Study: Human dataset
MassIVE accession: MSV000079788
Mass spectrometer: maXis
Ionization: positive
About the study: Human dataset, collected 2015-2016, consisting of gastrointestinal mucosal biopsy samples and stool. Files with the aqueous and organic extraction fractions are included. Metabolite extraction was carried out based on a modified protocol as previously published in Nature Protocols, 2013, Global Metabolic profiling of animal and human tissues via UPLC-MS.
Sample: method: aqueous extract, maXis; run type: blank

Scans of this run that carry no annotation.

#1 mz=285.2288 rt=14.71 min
119.090;0.07
135.081;0.08
135.119;0.07
143.090;0.08
161.099;0.08
171.123;0.09
177.129;0.08
192.877;0.07
203.148;0.12
213.170;0.07
229.166;0.07
233.912;0.07
283.213;0.10
285.229;1.00

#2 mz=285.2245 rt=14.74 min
105.071;0.08
109.101;0.08
121.102;0.08
131.086;0.09
135.118;0.13
145.103;0.08
157.105;0.08
161.097;0.10
173.138;0.09
185.132;0.08
197.137;0.09
199.148;0.10
245.196;0.09
285.226;1.00

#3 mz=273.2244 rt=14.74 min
109.100;0.16
119.084;0.13
121.068;0.13
143.084;0.13
145.102;0.25
161.134;0.14
169.102;0.22
171.124;0.18
175.114;0.14
201.130;0.13
201.165;0.23
217.161;0.15
271.209;0.14
273.225;1.00

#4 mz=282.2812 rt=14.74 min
97.068;0.64
107.084;0.69
121.104;0.88
143.088;0.62
149.024;0.85
149.130;0.96
150.030;0.80
157.103;1.00
169.102;0.67
192.875;0.67
197.130;0.59
220.869;0.67
229.161;0.69
243.173;0.65

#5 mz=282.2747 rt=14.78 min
131.084;0.56
133.098;1.00
134.093;0.51
145.099;0.54
149.020;0.58
149.130;0.63
150.023;0.79
169.099;0.59
187.107;0.74
192.868;0.66
197.130;0.67
203.139;0.54
215.139;0.55
238.881;0.70

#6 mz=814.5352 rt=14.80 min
124.995;0.09
184.069;1.00
207.993;0.77
339.281;0.10
341.296;0.10
605.526;0.10
627.518;0.18
628.524;0.11
629.534;0.37
630.536;0.12
631.551;0.45
632.554;0.11
633.565;0.39
675.616;0.26

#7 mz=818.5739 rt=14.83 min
184.070;1.00
184.099;0.10
265.247;0.14
369.323;0.07
605.539;0.07
629.538;0.08
631.556;0.40
632.555;0.19
633.568;0.77
634.572;0.28
635.570;0.12
675.615;0.16
676.618;0.10
815.676;0.07

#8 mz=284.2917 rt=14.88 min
107.085;0.23
131.086;0.19
134.094;0.19
135.081;0.24
135.114;0.24
145.099;0.25
155.085;0.22
157.103;0.25
159.116;0.21
163.109;0.21
173.133;0.21
185.129;0.21
227.177;0.21
284.290;1.00

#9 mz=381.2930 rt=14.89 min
91.057;0.59
114.095;0.51
156.135;0.54
167.141;0.74
174.136;0.53
184.189;0.61
193.194;0.70
214.254;0.96
241.881;0.55
248.172;0.54
308.823;0.54
321.306;0.94
338.346;0.71
339.225;1.00

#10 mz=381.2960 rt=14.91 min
114.091;0.39
139.110;0.42
149.136;0.43
164.898;0.38
205.195;0.40
207.204;0.39
214.252;0.47
237.184;0.38
265.180;0.42
291.918;0.44
321.312;0.61
338.342;1.00
339.229;0.62
363.309;0.41

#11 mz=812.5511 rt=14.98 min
110.024;0.14
123.116;0.12
184.077;0.70
208.001;1.00
209.002;0.11
341.310;0.16
605.557;0.15
627.543;0.23
628.545;0.14
629.554;0.23
630.552;0.11
631.575;0.31
675.634;0.13
812.547;0.16

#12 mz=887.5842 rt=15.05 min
109.102;0.08
123.120;0.12
184.078;0.19
203.185;0.13
283.026;1.00
284.025;0.13
341.313;0.73
342.319;0.21
605.565;0.12
625.540;0.09
627.550;0.65
628.558;0.29
629.560;0.27
887.592;0.14

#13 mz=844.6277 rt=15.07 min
125.003;0.08
184.079;1.00
185.080;0.09
247.252;0.08
265.261;0.06
339.290;0.09
352.284;0.07
656.585;0.06
657.594;0.16
658.614;0.10
659.615;0.56
660.617;0.29
661.623;0.28
701.675;0.07

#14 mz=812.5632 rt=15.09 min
120.970;0.10
184.080;0.67
208.004;1.00
265.263;0.11
339.298;0.10
341.314;0.15
605.566;0.12
627.553;0.19
628.556;0.12
629.568;0.25
630.576;0.11
631.582;0.17
675.642;0.09
812.567;0.09

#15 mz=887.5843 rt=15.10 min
184.077;0.23
203.186;0.12
283.027;1.00
341.314;0.45
342.314;0.19
395.328;0.17
603.550;0.17
605.569;0.26
606.567;0.23
627.551;0.82
628.555;0.30
629.562;0.19
631.583;0.12
887.579;0.11

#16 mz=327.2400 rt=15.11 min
97.067;0.12
109.107;0.12
128.067;0.12
137.133;0.12
139.092;0.13
166.991;0.12
187.130;0.11
199.033;0.11
214.200;0.12
215.896;0.19
233.208;0.12
245.095;0.14
249.260;0.12
327.239;1.00

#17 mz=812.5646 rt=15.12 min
120.969;0.17
184.080;1.00
208.005;0.98
209.008;0.12
337.281;0.15
339.301;0.15
341.312;0.19
605.565;0.22
627.548;0.25
629.567;0.49
630.569;0.11
631.586;0.24
673.637;0.13
812.567;0.18

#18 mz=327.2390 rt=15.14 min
106.070;0.11
124.092;0.21
135.119;0.12
210.889;0.18
215.899;0.17
220.873;0.17
222.868;0.11
240.884;0.16
245.886;0.15
261.897;0.13
284.308;0.13
285.289;0.23
325.225;0.15
327.238;1.00

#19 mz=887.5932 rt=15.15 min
119.090;0.16
184.079;0.25
203.182;0.13
283.028;1.00
341.316;0.55
342.320;0.23
603.566;0.11
605.566;0.22
606.570;0.12
625.534;0.11
627.554;0.82
628.556;0.44
629.567;0.47
887.587;0.15

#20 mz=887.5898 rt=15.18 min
184.079;0.17
267.275;0.11
269.234;0.14
283.029;1.00
341.316;0.45
342.323;0.12
361.292;0.15
605.565;0.23
606.573;0.20
627.555;0.78
628.557;0.43
629.571;0.42
885.568;0.14
887.585;0.11

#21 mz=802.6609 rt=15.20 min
165.168;0.12
184.080;0.38
264.281;0.15
282.287;0.10
308.311;0.11
339.302;0.15
603.551;0.11
605.572;0.21
619.507;0.11
619.584;0.39
640.154;0.11
659.617;0.19
661.636;1.00
662.638;0.49

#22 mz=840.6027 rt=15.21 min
184.081;1.00
265.262;0.15
354.309;0.15
577.541;0.25
578.539;0.31
579.549;0.16
580.560;0.24
605.574;0.18
653.566;0.33
654.574;0.35
655.590;0.54
656.588;0.16
657.596;0.25
659.617;0.65

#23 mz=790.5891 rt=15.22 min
109.105;0.03
135.121;0.04
184.081;0.06
265.263;0.08
267.278;0.07
339.302;0.07
341.316;0.08
352.296;0.12
353.302;0.04
354.312;0.04
603.555;0.07
605.573;1.00
606.576;0.44
607.579;0.10

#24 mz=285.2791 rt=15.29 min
115.965;0.66
117.960;0.43
192.874;0.64
202.868;0.60
210.886;0.82
212.878;0.40
220.868;1.00
222.870;0.40
228.895;0.50
230.867;0.46
233.899;0.64
235.896;0.46
238.879;0.55
240.874;0.44

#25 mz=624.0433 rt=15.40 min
331.959;0.03
393.975;0.05
455.997;0.03
476.003;0.04
477.997;0.05
540.016;0.14
558.025;0.07
622.039;1.00
624.041;0.04

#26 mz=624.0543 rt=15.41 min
393.981;0.04
415.985;0.03
478.002;0.07
540.021;0.13
558.032;0.05
622.048;1.00
624.055;0.03

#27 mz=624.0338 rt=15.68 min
393.972;0.03
475.993;0.03
477.987;0.07
540.006;0.14
558.015;0.05
622.029;1.00

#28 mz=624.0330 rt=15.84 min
393.970;0.04
455.987;0.04
477.988;0.06
540.005;0.13
558.015;0.05
622.030;1.00
624.035;0.03

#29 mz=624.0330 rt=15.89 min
331.954;0.03
393.970;0.05
413.977;0.03
455.986;0.05
475.993;0.04
477.988;0.07
540.006;0.15
558.016;0.05
622.029;1.00
624.032;0.04

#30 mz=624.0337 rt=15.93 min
393.970;0.04
455.987;0.04
477.988;0.07
540.004;0.15
558.017;0.05
622.029;1.00

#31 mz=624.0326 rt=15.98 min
393.970;0.03
455.988;0.03
475.993;0.04
477.989;0.06
540.005;0.12
558.016;0.05
622.028;1.00

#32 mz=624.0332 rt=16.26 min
393.969;0.03
455.987;0.04
475.992;0.04
477.988;0.05
540.006;0.13
558.016;0.05
622.029;1.00

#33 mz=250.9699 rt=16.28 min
99.985;0.13
115.960;1.00
116.973;0.13
117.961;0.15
133.107;0.13
133.969;0.46
135.975;0.13
143.968;0.14
152.946;0.17
167.919;0.27
172.927;0.13
177.032;0.14
185.927;0.20
208.945;0.15

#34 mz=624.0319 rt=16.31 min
331.953;0.03
393.969;0.03
415.971;0.03
455.987;0.03
475.993;0.04
477.988;0.06
540.005;0.14
558.016;0.05
622.029;1.00

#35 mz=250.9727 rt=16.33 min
113.962;0.14
114.962;0.08
115.958;1.00
116.956;0.11
117.959;0.13
133.970;0.19
142.076;0.09
167.914;0.20
168.925;0.09
178.917;0.10
185.929;0.16
206.982;0.09
211.984;0.15
220.936;0.09

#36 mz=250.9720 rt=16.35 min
98.988;0.11
114.964;0.13
115.960;1.00
115.985;0.13
116.962;0.18
117.995;0.12
133.970;0.25
152.946;0.25
167.920;0.13
170.957;0.14
174.867;0.12
203.938;0.22
206.899;0.12
226.957;0.15

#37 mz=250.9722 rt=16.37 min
97.994;0.11
113.961;0.18
115.959;1.00
116.964;0.10
117.958;0.13
118.000;0.11
133.968;0.37
167.918;0.13
169.913;0.10
180.960;0.13
185.929;0.12
190.928;0.11
193.972;0.14
201.926;0.10

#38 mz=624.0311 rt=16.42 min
393.969;0.03
475.990;0.04
477.988;0.06
540.005;0.13
558.015;0.05
622.029;1.00

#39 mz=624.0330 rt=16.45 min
455.986;0.03
475.993;0.03
477.987;0.06
540.005;0.12
558.016;0.05
622.029;1.00

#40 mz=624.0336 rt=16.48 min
393.969;0.04
475.993;0.04
477.988;0.06
540.005;0.13
558.017;0.05
622.029;1.00

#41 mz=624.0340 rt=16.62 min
393.970;0.03
477.989;0.05
540.005;0.13
558.015;0.04
622.029;1.00

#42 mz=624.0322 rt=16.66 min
393.969;0.04
415.972;0.03
455.988;0.03
475.992;0.04
477.990;0.07
540.006;0.16
558.016;0.05
622.029;1.00

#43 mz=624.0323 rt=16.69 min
393.970;0.03
455.986;0.04
475.993;0.03
477.988;0.05
540.006;0.13
558.016;0.04
622.029;1.00

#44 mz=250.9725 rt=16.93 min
113.963;0.16
114.962;0.09
115.959;1.00
124.966;0.09
126.961;0.10
133.071;0.09
133.970;0.21
134.976;0.08
168.915;0.08
185.930;0.11
186.931;0.17
191.107;0.09
195.107;0.09
231.837;0.10

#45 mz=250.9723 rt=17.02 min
115.959;1.00
116.964;0.17
128.975;0.10
132.940;0.10
133.968;0.24
152.926;0.10
167.857;0.10
167.915;0.15
185.929;0.14
203.939;0.10
207.909;0.09
217.901;0.09
224.940;0.09
249.083;0.10

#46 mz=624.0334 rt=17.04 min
393.970;0.04
455.986;0.03
475.993;0.04
477.989;0.05
540.006;0.13
558.017;0.05
622.030;1.00
624.032;0.03

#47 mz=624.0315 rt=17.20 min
393.970;0.04
415.972;0.04
455.988;0.03
475.993;0.04
477.989;0.08
540.005;0.13
558.015;0.05
622.030;1.00

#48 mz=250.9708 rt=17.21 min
115.959;1.00
116.966;0.10
117.959;0.10
133.970;0.26
136.061;0.11
156.896;0.10
158.922;0.09
166.106;0.10
166.939;0.10
167.921;0.10
177.918;0.10
186.934;0.14
210.047;0.11
224.919;0.10

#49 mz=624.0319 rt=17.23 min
393.971;0.04
415.970;0.04
455.986;0.04
475.994;0.03
477.990;0.05
540.005;0.12
558.017;0.04
622.030;1.00

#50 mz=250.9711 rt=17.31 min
113.966;0.16
115.959;1.00
116.005;0.09
116.957;0.11
123.085;0.16
133.969;0.40
159.007;0.11
169.966;0.09
170.954;0.09
184.945;0.12
188.965;0.13
206.988;0.09
210.904;0.09
243.053;0.14

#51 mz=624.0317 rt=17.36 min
393.971;0.04
477.989;0.05
540.006;0.12
558.016;0.05
622.029;1.00
624.033;0.03

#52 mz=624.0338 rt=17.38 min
393.969;0.05
415.971;0.03
455.987;0.03
475.991;0.04
477.988;0.05
540.006;0.14
558.016;0.05
622.029;1.00

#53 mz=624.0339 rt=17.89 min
393.969;0.04
455.987;0.03
475.991;0.03
477.989;0.07
540.006;0.14
558.016;0.05
622.029;1.00
624.034;0.03

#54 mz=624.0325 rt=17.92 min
393.969;0.06
455.986;0.04
475.991;0.04
477.989;0.06
540.005;0.16
558.016;0.04
622.029;1.00
624.035;0.03

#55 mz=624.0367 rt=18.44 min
393.972;0.04
415.975;0.04
455.989;0.03
475.997;0.04
477.992;0.07
540.008;0.16
558.021;0.06
622.034;1.00
624.037;0.04

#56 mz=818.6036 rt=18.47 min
163.152;0.10
184.076;0.94
266.261;0.12
277.289;0.11
341.308;0.10
364.304;0.10
629.566;0.10
630.570;0.11
631.578;0.43
632.575;0.23
633.595;1.00
634.594;0.37
635.589;0.25
675.644;0.20

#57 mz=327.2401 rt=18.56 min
91.059;0.05
107.090;0.05
111.118;0.05
149.135;0.07
187.120;0.09
210.891;0.05
215.900;0.07
220.889;0.09
228.904;0.08
234.909;0.06
235.902;0.05
261.899;0.05
325.222;0.12
327.241;1.00

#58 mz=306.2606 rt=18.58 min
131.090;0.37
133.105;0.25
135.121;0.20
145.106;0.74
157.106;0.19
159.122;0.29
163.153;0.25
171.122;0.25
173.141;0.27
201.171;1.00
202.174;0.30
269.235;0.24
287.246;0.70
288.246;0.18

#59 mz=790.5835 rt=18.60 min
121.104;0.04
184.078;0.04
247.248;0.04
265.262;0.13
267.276;0.08
339.299;0.07
341.317;0.06
352.296;0.12
354.310;0.04
603.550;0.08
604.556;0.04
605.569;1.00
606.572;0.48
607.574;0.12

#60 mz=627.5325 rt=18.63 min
149.135;0.05
163.145;0.06
184.074;0.05
251.259;0.06
264.271;0.08
301.141;0.19
321.181;0.10
321.233;0.07
325.212;0.06
327.228;1.00
328.233;0.12
330.364;0.07
624.036;0.05
627.535;0.05
